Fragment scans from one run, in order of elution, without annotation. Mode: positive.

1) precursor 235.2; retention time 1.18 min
55.6 (47%), 104.8 (61%), 117.5 (46%), 125.0 (40%), 140.9 (45%), 147.0 (39%), 151.0 (41%), 154.9 (54%), 158.9 (42%), 164.5 (51%), 167.9 (39%), 168.1 (40%), 170.9 (49%), 171.9 (47%), 178.9 (66%), 183.9 (67%), 185.9 (67%), 198.9 (100%), 199.2 (46%), 200.9 (61%), 200.9 (60%), 200.9 (49%), 201.4 (41%), 204.4 (49%), 205.4 (56%), 230.9 (78%), 232.0 (42%), 234.9 (90%)

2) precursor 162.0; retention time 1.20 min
89.0 (27%), 98.0 (45%), 98.0 (31%), 99.0 (19%), 102.0 (20%), 107.0 (35%), 116.0 (40%), 116.9 (31%), 120.9 (20%), 124.9 (20%), 125.0 (100%), 127.9 (24%), 132.1 (15%), 134.0 (63%), 134.0 (21%), 134.4 (23%), 134.5 (21%), 134.9 (22%), 135.1 (24%), 136.9 (15%), 139.0 (18%), 143.0 (43%), 143.5 (21%), 146.0 (22%), 148.9 (15%), 153.0 (44%), 154.5 (16%), 155.0 (24%)

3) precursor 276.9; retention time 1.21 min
101.9 (34%), 105.0 (29%), 129.1 (42%), 130.0 (32%), 131.7 (33%), 134.9 (100%), 153.0 (52%), 155.0 (27%), 162.9 (35%), 165.4 (28%), 171.0 (55%), 173.9 (41%), 180.9 (47%), 185.9 (31%), 194.9 (73%), 195.9 (29%), 197.0 (32%), 198.9 (46%), 199.0 (42%), 201.9 (31%), 202.9 (31%), 207.9 (28%), 209.9 (29%), 212.9 (37%), 213.9 (27%), 221.9 (27%), 234.9 (28%), 248.1 (31%)

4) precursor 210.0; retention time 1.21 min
89.0 (17%), 98.0 (17%), 99.0 (18%), 102.0 (15%), 107.0 (46%), 107.5 (17%), 109.0 (16%), 116.0 (54%), 125.0 (70%), 127.9 (18%), 134.0 (100%), 134.5 (30%), 134.9 (26%), 141.0 (43%), 143.0 (36%), 146.0 (18%), 149.1 (15%), 156.0 (17%), 159.0 (36%), 164.0 (16%), 169.0 (25%), 174.0 (16%), 176.4 (19%), 177.0 (26%), 179.0 (19%), 191.9 (16%), 194.9 (15%), 195.0 (24%)

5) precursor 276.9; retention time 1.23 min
98.0 (26%), 116.9 (29%), 134.9 (100%), 151.1 (34%), 153.0 (51%), 154.4 (30%), 162.9 (69%), 178.9 (30%), 181.0 (28%), 190.9 (26%), 194.4 (32%), 199.0 (38%), 199.4 (27%), 200.9 (28%), 201.9 (32%), 201.9 (31%), 205.9 (35%), 212.9 (30%), 213.9 (28%), 216.9 (43%), 228.9 (33%), 230.9 (30%), 231.9 (52%), 237.9 (28%), 242.9 (27%), 253.9 (27%), 256.9 (28%), 270.0 (34%)

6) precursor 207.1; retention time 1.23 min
91.1 (63%), 98.0 (56%), 99.0 (59%), 116.0 (58%), 121.0 (48%), 122.0 (43%), 122.9 (57%), 134.9 (100%), 135.9 (57%), 138.0 (58%), 138.9 (57%), 140.0 (46%), 141.0 (43%), 147.0 (42%), 147.0 (50%), 153.0 (51%), 154.4 (70%), 155.0 (54%), 155.9 (75%), 159.0 (45%), 160.4 (67%), 168.9 (45%), 170.4 (54%), 171.0 (50%), 173.0 (47%), 178.4 (58%), 182.9 (47%), 183.0 (94%)

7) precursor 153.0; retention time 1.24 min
89.0 (5%), 98.0 (20%), 98.0 (14%), 111.0 (18%), 116.9 (100%), 118.9 (16%), 130.1 (4%), 130.2 (8%), 134.9 (74%), 135.1 (8%), 135.1 (40%), 136.0 (12%), 136.9 (13%), 141.0 (13%), 145.0 (10%), 153.0 (46%)

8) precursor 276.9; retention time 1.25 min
94.0 (25%), 102.0 (30%), 134.9 (100%), 153.0 (60%), 158.9 (40%), 162.9 (27%), 165.0 (25%), 171.0 (49%), 194.0 (26%), 194.9 (38%), 199.0 (25%), 203.9 (28%), 204.9 (28%), 212.9 (46%), 217.4 (28%), 217.9 (31%), 221.9 (42%), 224.4 (26%), 228.9 (28%), 230.9 (40%), 235.6 (29%), 236.9 (31%), 236.9 (42%), 239.1 (26%), 248.8 (26%), 249.9 (30%), 249.9 (29%), 264.9 (25%)

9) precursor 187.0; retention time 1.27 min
98.0 (32%), 99.0 (31%), 106.9 (30%), 108.0 (100%), 116.5 (82%), 117.0 (53%), 119.0 (54%), 125.0 (29%), 125.5 (40%), 126.0 (60%), 126.0 (31%), 126.1 (55%), 126.5 (31%), 129.0 (54%), 134.0 (62%), 134.9 (53%), 135.0 (34%), 135.4 (31%), 139.0 (41%), 144.0 (29%), 146.0 (32%), 147.0 (32%), 153.0 (29%), 157.0 (37%), 157.0 (29%), 169.0 (49%), 177.0 (49%), 187.0 (31%)

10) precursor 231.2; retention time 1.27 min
98.0 (38%), 102.0 (40%), 107.0 (86%), 116.0 (46%), 116.9 (40%), 118.9 (48%), 134.0 (48%), 134.9 (40%), 143.0 (39%), 153.0 (75%), 158.9 (54%), 159.0 (35%), 160.9 (100%), 164.5 (54%), 166.4 (44%), 178.9 (36%), 182.9 (39%), 192.4 (38%), 194.9 (46%), 197.5 (40%), 200.9 (41%), 208.4 (38%), 210.9 (40%), 212.9 (36%), 213.0 (34%), 215.0 (40%), 217.4 (42%), 230.9 (38%)

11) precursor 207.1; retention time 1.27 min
89.9 (51%), 116.9 (48%), 121.0 (39%), 123.0 (52%), 129.0 (41%), 129.9 (24%), 132.9 (50%), 136.9 (46%), 141.0 (100%), 143.0 (41%), 145.0 (34%), 151.0 (53%), 156.6 (57%), 159.0 (35%), 159.0 (31%), 165.0 (42%), 166.4 (50%), 167.0 (38%), 174.3 (16%), 175.0 (58%), 177.0 (46%), 178.9 (21%), 178.9 (61%), 183.9 (35%), 190.9 (39%), 201.9 (62%), 203.9 (39%)

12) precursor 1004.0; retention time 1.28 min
203.7 (11%), 274.7 (13%), 287.4 (3%), 332.9 (15%), 429.3 (3%), 446.9 (36%), 751.9 (38%), 771.1 (8%), 811.2 (27%), 846.7 (10%), 860.6 (29%), 864.6 (20%), 867.6 (12%), 872.6 (30%), 929.8 (13%), 942.9 (8%), 944.0 (100%), 944.1 (6%), 944.3 (11%), 945.0 (46%), 945.2 (7%), 946.0 (17%), 947.5 (7%), 949.6 (7%), 951.6 (8%), 973.1 (18%)

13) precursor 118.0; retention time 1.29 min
102.9 (100%), 117.9 (100%)

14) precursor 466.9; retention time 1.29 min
134.9 (24%), 203.9 (26%), 240.1 (24%), 254.9 (26%), 270.5 (24%), 292.9 (38%), 329.9 (29%), 332.9 (37%), 334.9 (51%), 342.9 (27%), 350.9 (45%), 352.9 (84%), 353.9 (35%), 354.9 (26%), 358.9 (28%), 359.9 (26%), 366.9 (25%), 368.9 (42%), 370.9 (100%), 371.9 (26%), 372.8 (31%), 387.1 (29%), 388.9 (33%), 389.9 (35%), 397.8 (26%), 425.8 (32%), 427.3 (25%), 428.8 (26%)

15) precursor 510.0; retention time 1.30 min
318.4 (54%), 352.9 (35%), 356.4 (37%), 359.1 (48%), 363.9 (43%), 372.9 (40%), 373.5 (35%), 379.5 (37%), 380.5 (38%), 387.4 (36%), 388.9 (100%), 389.8 (37%), 391.9 (36%), 393.4 (45%), 406.6 (41%), 408.4 (39%), 413.0 (36%), 423.8 (38%), 425.3 (39%), 425.9 (37%), 443.0 (43%), 450.3 (37%), 450.9 (48%), 464.9 (41%), 468.9 (42%), 470.3 (42%), 476.8 (39%), 507.8 (46%)

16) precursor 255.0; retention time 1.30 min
130.9 (25%), 139.0 (25%), 158.9 (40%), 169.9 (24%), 173.9 (23%), 179.0 (30%), 181.0 (25%), 181.4 (25%), 183.0 (25%), 183.9 (24%), 197.0 (24%), 197.9 (24%), 198.9 (64%), 199.4 (26%), 200.9 (82%), 205.0 (24%), 206.9 (25%), 216.9 (36%), 217.9 (38%), 218.9 (40%), 221.9 (24%), 229.1 (24%), 230.9 (49%), 234.9 (38%), 236.9 (100%), 239.0 (27%), 245.9 (24%), 253.0 (72%)

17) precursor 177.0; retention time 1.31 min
101.0 (20%), 101.9 (16%), 116.0 (22%), 116.9 (24%), 121.0 (21%), 121.9 (17%), 123.0 (100%), 129.0 (17%), 132.0 (16%), 132.9 (18%), 134.9 (39%), 139.0 (48%), 140.0 (17%), 141.0 (64%), 142.0 (21%), 143.0 (15%), 143.0 (26%), 148.0 (21%), 153.0 (25%), 157.0 (92%), 158.0 (15%), 159.0 (21%), 160.0 (17%), 163.0 (19%), 169.0 (15%), 173.0 (17%), 175.0 (52%), 177.0 (80%)

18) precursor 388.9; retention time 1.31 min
149.0 (100%), 170.1 (40%), 215.9 (34%), 217.9 (32%), 229.0 (36%), 243.9 (32%), 244.1 (33%), 255.6 (40%), 261.4 (33%), 276.9 (55%), 284.9 (33%), 285.2 (33%), 285.9 (38%), 293.2 (34%), 294.9 (47%), 295.9 (36%), 300.9 (32%), 305.1 (34%), 305.9 (38%), 311.9 (35%), 312.9 (48%), 317.9 (33%), 320.9 (38%), 331.2 (34%), 332.4 (33%), 336.9 (41%), 351.9 (34%), 370.9 (86%)

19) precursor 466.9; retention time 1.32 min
208.0 (35%), 244.1 (28%), 250.9 (29%), 251.1 (36%), 316.9 (34%), 318.9 (32%), 329.9 (43%), 332.9 (61%), 333.9 (38%), 334.9 (30%), 335.8 (29%), 337.1 (31%), 346.8 (31%), 349.8 (30%), 350.9 (34%), 352.9 (64%), 353.4 (34%), 357.9 (32%), 368.9 (52%), 369.9 (30%), 370.9 (100%), 371.9 (39%), 386.2 (29%), 387.8 (37%), 388.9 (30%), 390.9 (31%), 396.9 (32%), 423.3 (30%)

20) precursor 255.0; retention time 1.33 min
112.9 (26%), 116.0 (20%), 133.0 (24%), 153.9 (20%), 158.9 (36%), 173.5 (26%), 181.9 (30%), 183.9 (43%), 185.9 (21%), 193.9 (21%), 197.9 (25%), 198.9 (100%), 208.4 (20%), 208.9 (22%), 216.9 (27%), 217.9 (23%), 218.9 (81%), 221.9 (22%), 222.4 (22%), 222.9 (25%), 230.9 (24%), 232.9 (22%), 234.9 (53%), 235.9 (40%), 236.9 (97%), 240.9 (21%), 252.9 (22%), 255.0 (28%)

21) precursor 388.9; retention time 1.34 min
95.1 (40%), 149.0 (100%), 157.0 (39%), 183.9 (36%), 214.9 (39%), 225.4 (34%), 233.8 (33%), 244.9 (41%), 247.8 (36%), 251.9 (45%), 252.9 (41%), 254.8 (32%), 258.9 (53%), 274.9 (35%), 278.0 (41%), 283.4 (41%), 284.9 (33%), 290.9 (60%), 292.9 (46%), 296.9 (37%), 311.9 (35%), 312.9 (35%), 313.9 (33%), 315.1 (38%), 328.4 (33%), 331.1 (34%), 332.9 (38%), 334.9 (33%)

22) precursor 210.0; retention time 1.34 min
98.0 (21%), 98.5 (14%), 107.0 (33%), 116.0 (29%), 120.9 (12%), 123.0 (19%), 125.0 (40%), 125.5 (21%), 134.0 (100%), 134.9 (34%), 135.0 (12%), 136.9 (12%), 141.0 (17%), 143.0 (35%), 143.5 (12%), 155.0 (12%), 159.0 (34%), 164.0 (15%), 168.9 (11%), 169.0 (12%), 177.0 (27%), 183.1 (12%), 185.0 (11%), 186.0 (12%), 187.0 (24%), 191.9 (11%), 194.9 (21%), 199.0 (14%)

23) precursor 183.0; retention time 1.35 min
89.0 (22%), 98.0 (35%), 99.0 (24%), 102.0 (24%), 103.0 (24%), 107.0 (80%), 107.5 (23%), 116.0 (52%), 116.9 (44%), 117.1 (24%), 122.9 (28%), 123.1 (31%), 124.9 (28%), 125.0 (52%), 127.9 (30%), 128.9 (22%), 130.0 (25%), 133.9 (28%), 134.0 (100%), 134.9 (58%), 136.0 (24%), 138.0 (28%), 138.0 (23%), 141.0 (22%), 143.0 (54%), 155.0 (28%), 159.0 (28%), 177.0 (55%)

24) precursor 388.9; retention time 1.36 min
149.0 (46%), 198.1 (46%), 252.4 (44%), 253.4 (54%), 264.9 (47%), 270.9 (43%), 274.9 (44%), 282.9 (46%), 294.9 (48%), 294.9 (71%), 297.2 (44%), 297.9 (48%), 299.9 (100%), 303.9 (46%), 308.9 (47%), 310.1 (44%), 312.9 (43%), 318.9 (45%), 320.9 (51%), 324.4 (50%), 326.2 (48%), 329.6 (52%), 334.6 (46%), 334.9 (44%), 337.9 (47%), 342.2 (56%), 370.9 (69%), 389.3 (44%)

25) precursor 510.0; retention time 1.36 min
152.1 (57%), 336.4 (68%), 350.9 (69%), 352.9 (48%), 354.8 (51%), 367.1 (51%), 367.8 (48%), 368.9 (47%), 369.5 (54%), 370.9 (83%), 371.4 (47%), 386.9 (46%), 388.9 (100%), 390.9 (55%), 391.1 (47%), 396.4 (46%), 400.8 (49%), 401.9 (53%), 416.3 (47%), 418.3 (55%), 420.8 (55%), 429.2 (49%), 444.8 (57%), 458.3 (56%), 460.4 (53%), 463.2 (53%), 467.5 (59%), 484.8 (50%)

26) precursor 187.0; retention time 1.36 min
89.0 (46%), 98.0 (51%), 98.0 (48%), 99.0 (54%), 107.0 (90%), 116.0 (50%), 116.9 (49%), 117.0 (46%), 118.1 (50%), 119.0 (50%), 121.0 (52%), 121.0 (49%), 125.5 (48%), 126.5 (52%), 134.5 (63%), 135.0 (46%), 137.9 (68%), 141.0 (89%), 143.0 (100%), 143.0 (59%), 154.5 (53%), 157.0 (46%), 158.0 (51%), 162.9 (46%), 167.0 (62%), 177.0 (60%), 178.9 (46%), 187.0 (68%)

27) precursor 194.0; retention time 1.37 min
99.0 (16%), 100.0 (17%), 105.0 (23%), 111.0 (16%), 116.9 (100%), 122.0 (21%), 122.9 (44%), 123.9 (21%), 125.0 (16%), 134.0 (26%), 134.9 (18%), 136.9 (21%), 139.0 (19%), 141.0 (18%), 141.0 (19%), 141.0 (19%), 146.0 (22%), 147.0 (17%), 151.0 (22%), 153.0 (63%), 157.0 (22%), 159.0 (23%), 161.0 (19%), 168.9 (19%), 169.0 (22%), 169.9 (19%), 170.0 (19%), 177.0 (18%)

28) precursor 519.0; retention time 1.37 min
202.1 (52%), 340.0 (56%), 352.8 (62%), 360.0 (56%), 368.5 (56%), 368.5 (52%), 380.5 (50%), 381.4 (50%), 381.8 (50%), 384.8 (48%), 384.9 (55%), 395.2 (49%), 403.8 (73%), 420.9 (54%), 424.5 (57%), 425.8 (69%), 428.9 (50%), 433.8 (56%), 435.1 (52%), 442.5 (100%), 451.5 (73%), 452.0 (62%), 461.0 (55%), 479.8 (49%), 480.5 (71%), 497.8 (55%), 501.1 (59%), 507.5 (79%)

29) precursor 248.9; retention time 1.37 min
98.0 (46%), 114.9 (49%), 129.0 (51%), 136.0 (50%), 143.9 (69%), 147.9 (71%), 149.9 (59%), 153.0 (48%), 154.0 (58%), 162.9 (69%), 162.9 (54%), 176.9 (50%), 179.9 (56%), 182.9 (61%), 191.9 (50%), 192.0 (49%), 192.9 (50%), 200.9 (100%), 203.0 (48%), 208.9 (55%), 210.9 (57%), 214.4 (76%), 222.4 (59%), 223.9 (67%), 230.9 (72%), 231.0 (66%), 238.4 (61%), 240.1 (54%)

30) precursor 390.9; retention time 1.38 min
171.0 (53%), 221.9 (64%), 236.5 (51%), 253.9 (59%), 258.9 (71%), 258.9 (54%), 262.9 (64%), 271.8 (52%), 274.1 (54%), 283.8 (60%), 294.9 (73%), 295.9 (66%), 297.5 (57%), 307.9 (61%), 312.9 (82%), 325.9 (55%), 326.9 (59%), 332.9 (100%), 339.9 (57%), 340.9 (49%), 347.9 (54%), 350.4 (57%), 352.9 (58%), 357.9 (71%), 359.9 (50%), 364.7 (50%), 370.9 (50%), 388.3 (50%)

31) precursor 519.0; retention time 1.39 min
307.3 (53%), 314.4 (47%), 370.9 (58%), 371.3 (68%), 374.4 (49%), 379.9 (55%), 382.9 (55%), 385.9 (49%), 407.8 (69%), 411.9 (50%), 413.8 (53%), 424.5 (72%), 430.5 (52%), 431.3 (60%), 433.5 (58%), 433.9 (48%), 442.5 (100%), 449.6 (52%), 451.5 (49%), 452.0 (58%), 463.8 (58%), 477.8 (49%), 480.5 (81%), 498.5 (64%), 499.0 (58%), 505.8 (46%), 506.0 (57%), 506.3 (58%)

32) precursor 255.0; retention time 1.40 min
95.1 (34%), 155.1 (27%), 156.0 (24%), 158.9 (53%), 165.9 (24%), 166.0 (25%), 167.9 (25%), 168.9 (38%), 177.9 (24%), 185.0 (24%), 194.9 (26%), 195.9 (38%), 198.9 (33%), 200.9 (55%), 203.9 (24%), 213.9 (42%), 214.9 (35%), 216.9 (49%), 218.9 (41%), 221.9 (43%), 222.4 (24%), 234.9 (57%), 236.0 (38%), 236.9 (100%), 238.9 (29%), 239.9 (27%), 253.0 (56%), 255.0 (40%)

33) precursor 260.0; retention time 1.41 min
107.0 (38%), 112.1 (38%), 112.9 (38%), 114.1 (34%), 116.9 (36%), 121.0 (34%), 125.0 (68%), 125.5 (46%), 134.0 (41%), 143.0 (35%), 147.0 (37%), 155.0 (47%), 183.4 (43%), 193.9 (36%), 198.9 (39%), 200.9 (53%), 215.0 (38%), 215.4 (35%), 218.9 (83%), 221.0 (36%), 235.0 (40%), 236.9 (100%), 237.0 (39%), 239.4 (42%), 243.4 (43%), 252.9 (76%), 254.0 (38%), 255.0 (68%)

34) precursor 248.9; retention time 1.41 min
116.9 (44%), 134.9 (97%), 139.9 (55%), 146.9 (71%), 153.0 (47%), 155.9 (50%), 162.9 (100%), 164.9 (53%), 169.0 (52%), 173.0 (47%), 173.9 (64%), 182.9 (58%), 183.4 (58%), 183.9 (49%), 192.9 (49%), 192.9 (48%), 194.5 (45%), 194.9 (95%), 195.9 (50%), 197.9 (50%), 201.5 (63%), 203.9 (43%), 212.9 (50%), 214.9 (58%), 217.9 (51%), 218.9 (72%), 231.9 (43%), 233.0 (43%)

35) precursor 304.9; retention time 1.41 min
128.0 (46%), 134.0 (50%), 157.0 (52%), 162.9 (48%), 167.0 (54%), 175.9 (56%), 195.4 (71%), 198.9 (56%), 214.9 (46%), 214.9 (80%), 216.9 (46%), 226.5 (54%), 227.9 (85%), 233.9 (48%), 243.9 (54%), 245.9 (75%), 248.9 (51%), 251.9 (50%), 260.9 (52%), 261.9 (53%), 262.4 (50%), 263.9 (100%), 263.9 (50%), 265.9 (50%), 269.9 (78%), 270.4 (54%), 280.4 (50%), 302.0 (46%)

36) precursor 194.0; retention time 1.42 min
98.0 (73%), 101.0 (42%), 102.0 (41%), 110.1 (40%), 116.9 (50%), 118.9 (49%), 119.7 (21%), 123.0 (30%), 123.4 (20%), 125.9 (50%), 127.0 (44%), 129.0 (40%), 134.0 (60%), 134.9 (93%), 136.9 (100%), 139.0 (37%), 141.0 (64%), 147.0 (50%), 153.0 (39%), 157.0 (53%), 159.0 (89%), 166.1 (39%), 170.9 (43%), 173.0 (52%), 175.0 (33%)

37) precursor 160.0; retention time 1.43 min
91.4 (47%), 98.0 (40%), 103.0 (57%), 109.0 (57%), 117.1 (32%), 118.9 (41%), 128.9 (44%), 130.1 (55%), 134.9 (41%), 135.1 (25%), 141.0 (60%), 142.1 (21%), 145.1 (46%), 153.0 (100%), 158.0 (5%)

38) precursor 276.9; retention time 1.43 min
105.1 (52%), 134.9 (75%), 135.9 (100%), 149.9 (47%), 162.0 (50%), 162.9 (80%), 171.0 (48%), 176.9 (45%), 183.4 (70%), 183.9 (61%), 195.4 (48%), 196.9 (55%), 198.9 (46%), 200.9 (59%), 204.5 (57%), 212.9 (83%), 214.9 (52%), 221.9 (50%), 226.4 (45%), 227.9 (54%), 231.9 (48%), 232.9 (66%), 234.9 (45%), 236.9 (48%), 239.1 (45%), 244.9 (51%), 250.9 (45%), 274.9 (56%)

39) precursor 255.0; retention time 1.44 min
153.0 (40%), 155.0 (27%), 158.9 (31%), 160.9 (28%), 171.0 (43%), 173.9 (29%), 176.9 (31%), 181.9 (27%), 182.9 (32%), 184.9 (31%), 185.9 (35%), 191.9 (41%), 192.4 (27%), 194.9 (37%), 195.9 (31%), 198.9 (27%), 198.9 (100%), 199.9 (44%), 200.9 (40%), 208.4 (31%), 216.9 (28%), 218.9 (63%), 231.9 (28%), 235.0 (97%), 237.0 (54%), 244.9 (29%), 249.4 (28%), 253.0 (43%)

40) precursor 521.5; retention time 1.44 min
324.9 (45%), 330.4 (40%), 335.1 (58%), 348.5 (48%), 357.9 (48%), 368.5 (47%), 376.3 (45%), 376.5 (42%), 391.8 (55%), 395.5 (49%), 404.5 (58%), 410.8 (45%), 416.8 (44%), 422.2 (45%), 425.0 (60%), 433.9 (42%), 442.5 (58%), 443.0 (48%), 451.5 (82%), 458.4 (51%), 466.8 (45%), 474.8 (42%), 479.2 (50%), 498.5 (100%), 499.3 (45%), 500.8 (46%), 507.5 (58%), 508.0 (81%)

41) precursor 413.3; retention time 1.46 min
184.9 (31%), 207.1 (28%), 242.9 (32%), 272.9 (28%), 276.9 (27%), 278.9 (28%), 294.9 (35%), 303.8 (31%), 304.2 (30%), 307.5 (28%), 307.9 (39%), 310.9 (46%), 316.8 (39%), 326.4 (27%), 326.9 (32%), 328.9 (29%), 332.9 (27%), 341.2 (30%), 352.9 (44%), 353.9 (30%), 358.9 (26%), 364.8 (28%), 365.9 (27%), 370.9 (100%), 372.9 (58%), 383.9 (40%), 388.9 (29%), 399.4 (29%)

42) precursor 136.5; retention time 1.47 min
89.0 (19%), 98.0 (25%), 112.0 (25%), 116.0 (5%), 116.9 (59%), 118.0 (24%), 120.9 (32%), 121.9 (20%), 125.0 (29%), 134.0 (22%), 134.9 (100%)

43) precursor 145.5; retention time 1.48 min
89.0 (40%), 98.0 (41%), 98.5 (23%), 99.0 (22%), 104.0 (21%), 106.0 (18%), 107.0 (52%), 107.0 (23%), 107.5 (20%), 115.5 (26%), 116.0 (20%), 116.5 (18%), 116.9 (36%), 117.0 (20%), 120.9 (20%), 124.0 (31%), 125.0 (49%), 126.0 (25%), 126.0 (17%), 127.5 (18%), 128.1 (35%), 128.2 (18%), 134.0 (100%), 134.5 (23%), 134.8 (20%), 134.9 (21%), 143.0 (26%), 144.0 (19%)

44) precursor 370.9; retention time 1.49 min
105.1 (58%), 134.9 (52%), 156.1 (63%), 227.0 (57%), 234.9 (60%), 246.4 (63%), 247.9 (53%), 253.5 (60%), 256.4 (61%), 279.0 (52%), 280.9 (52%), 281.9 (59%), 282.1 (54%), 288.9 (55%), 290.9 (98%), 291.9 (53%), 295.2 (52%), 297.4 (52%), 297.9 (100%), 300.9 (51%), 306.9 (56%), 309.4 (57%), 310.9 (56%), 312.9 (70%), 316.9 (51%), 320.4 (61%), 323.9 (63%), 336.9 (62%)

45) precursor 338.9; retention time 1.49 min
157.1 (58%), 175.0 (57%), 221.9 (52%), 225.9 (54%), 245.4 (59%), 252.9 (93%), 258.9 (63%), 260.9 (54%), 261.9 (53%), 269.4 (68%), 272.9 (98%), 275.7 (62%), 278.0 (61%), 286.1 (64%), 290.9 (100%), 290.9 (58%), 292.9 (59%), 297.9 (60%), 298.4 (58%), 299.9 (96%), 300.9 (55%), 302.9 (61%), 307.9 (67%), 313.2 (61%), 315.2 (88%), 332.9 (55%), 334.9 (54%), 335.1 (61%)

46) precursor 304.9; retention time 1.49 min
110.1 (38%), 129.0 (48%), 144.9 (46%), 145.0 (50%), 156.1 (39%), 162.9 (100%), 191.9 (38%), 195.9 (46%), 198.9 (38%), 209.9 (45%), 215.9 (40%), 216.9 (38%), 224.9 (43%), 227.4 (48%), 232.6 (40%), 236.4 (40%), 238.4 (60%), 242.9 (52%), 254.9 (49%), 257.0 (48%), 260.9 (45%), 263.9 (77%), 269.9 (92%), 270.9 (40%), 277.9 (48%), 279.0 (44%), 279.9 (40%), 286.9 (50%)

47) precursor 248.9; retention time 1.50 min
123.0 (49%), 134.9 (48%), 155.9 (50%), 158.9 (46%), 159.0 (46%), 162.9 (68%), 163.0 (46%), 164.9 (57%), 165.0 (52%), 165.0 (51%), 167.0 (73%), 168.9 (88%), 170.5 (52%), 173.9 (100%), 182.9 (52%), 183.9 (58%), 192.0 (64%), 194.5 (64%), 196.4 (48%), 199.9 (52%), 200.9 (55%), 200.9 (61%), 201.9 (48%), 204.9 (59%), 213.9 (58%), 230.9 (56%), 241.9 (55%), 248.9 (86%)

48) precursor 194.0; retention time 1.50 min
92.9 (16%), 96.1 (40%), 101.0 (36%), 107.1 (28%), 109.0 (28%), 111.0 (26%), 116.9 (88%), 122.9 (100%), 125.0 (34%), 134.0 (15%), 134.9 (19%), 139.0 (31%), 141.0 (42%), 150.0 (28%), 153.0 (62%), 154.9 (25%), 159.0 (39%), 159.7 (9%), 163.0 (46%), 164.0 (32%), 171.0 (40%), 173.0 (7%), 177.0 (34%), 178.0 (36%)

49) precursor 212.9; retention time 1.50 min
89.0 (33%), 90.0 (20%), 96.9 (16%), 98.0 (30%), 99.0 (18%), 102.9 (16%), 107.0 (79%), 116.0 (24%), 116.9 (22%), 117.0 (19%), 118.0 (16%), 121.0 (16%), 125.0 (77%), 134.0 (100%), 134.5 (20%), 134.9 (23%), 135.0 (25%), 138.9 (19%), 141.0 (28%), 143.0 (27%), 143.0 (30%), 145.0 (17%), 151.0 (16%), 153.0 (27%), 173.0 (18%), 178.9 (20%), 192.0 (19%), 194.9 (25%)

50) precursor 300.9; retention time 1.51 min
158.9 (50%), 159.9 (45%), 167.0 (46%), 176.9 (65%), 185.9 (54%), 190.6 (44%), 194.9 (70%), 206.6 (52%), 212.9 (62%), 213.1 (43%), 213.5 (43%), 218.9 (59%), 219.9 (45%), 222.6 (48%), 230.4 (47%), 234.9 (44%), 236.9 (51%), 239.9 (50%), 242.9 (42%), 243.9 (46%), 247.1 (46%), 251.0 (54%), 251.9 (60%), 260.9 (46%), 269.9 (93%), 270.9 (100%), 271.9 (54%), 279.9 (66%)

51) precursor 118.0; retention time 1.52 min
116.9 (100%), 117.1 (15%), 117.9 (23%)

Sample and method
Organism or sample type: Homo sapiens
Instrument: maXis
Preparation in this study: Mucus samples analysed by UPLC-MS/MS on a maXis QTOF instrument.
Material: lung mucus (sputum)
Title: CF sinusitis samples
